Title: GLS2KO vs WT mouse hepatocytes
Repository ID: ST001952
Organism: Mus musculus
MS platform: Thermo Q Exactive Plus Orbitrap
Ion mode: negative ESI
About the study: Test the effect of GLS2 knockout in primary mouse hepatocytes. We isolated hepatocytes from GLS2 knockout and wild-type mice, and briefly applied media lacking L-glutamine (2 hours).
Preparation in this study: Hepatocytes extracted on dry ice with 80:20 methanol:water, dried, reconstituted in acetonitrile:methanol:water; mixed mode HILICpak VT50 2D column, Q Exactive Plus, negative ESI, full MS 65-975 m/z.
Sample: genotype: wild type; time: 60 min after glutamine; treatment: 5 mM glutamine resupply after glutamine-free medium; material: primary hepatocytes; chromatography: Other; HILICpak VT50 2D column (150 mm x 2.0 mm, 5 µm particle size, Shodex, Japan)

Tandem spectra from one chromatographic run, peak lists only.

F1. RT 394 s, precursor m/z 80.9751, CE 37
#mass/charge, Rel. Int.
77.7331, 17
71.1967, 100
68.2824, 16
62.2899, 14
59.8897, 15

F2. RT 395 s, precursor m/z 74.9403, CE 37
#mass/charge, Rel. Int.
74.9404, 56
72.9933, 71
72.8193, 13
70.7686, 100

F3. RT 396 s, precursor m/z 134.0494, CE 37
#mass/charge, Rel. Int.
134.0494, 100
111.1423, 2
107.0366, 2
97.3826, 4
94.4329, 2
91.7933, 2
70.7755, 15
63.5572, 2
57.2131, 2
55.7765, 2

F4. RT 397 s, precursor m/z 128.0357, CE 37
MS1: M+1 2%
#mass/charge, Rel. Int.
128.0355, 100
98.6532, 4
96.7624, 4
71.7028, 4
71.3941, 19
71.3904, 8
70.8414, 4
57.8488, 4
55.7945, 4
53.6295, 4
50.7659, 4

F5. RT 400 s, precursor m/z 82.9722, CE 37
#mass/charge, Rel. Int.
64.6293, 100
64.1192, 91
62.5499, 85
50.8398, 81

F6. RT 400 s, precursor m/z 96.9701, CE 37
#mass/charge, Rel. Int.
96.9605, 6
96.9224, 100

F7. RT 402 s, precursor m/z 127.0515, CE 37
#mass/charge, Rel. Int.
127.0497, 1
126.9054, 100

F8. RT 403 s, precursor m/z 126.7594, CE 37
#mass/charge, Rel. Int.
126.9054, 100

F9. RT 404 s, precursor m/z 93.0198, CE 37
#mass/charge, Rel. Int.
61.9560, 100

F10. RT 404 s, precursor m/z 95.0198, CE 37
#mass/charge, Rel. Int.
94.9254, 100

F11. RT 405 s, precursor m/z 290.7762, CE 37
#mass/charge, Rel. Int.
290.7769, 28
126.9053, 100
96.9223, 5
94.9253, 11

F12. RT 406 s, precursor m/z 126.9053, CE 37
#mass/charge, Rel. Int.
126.9054, 100
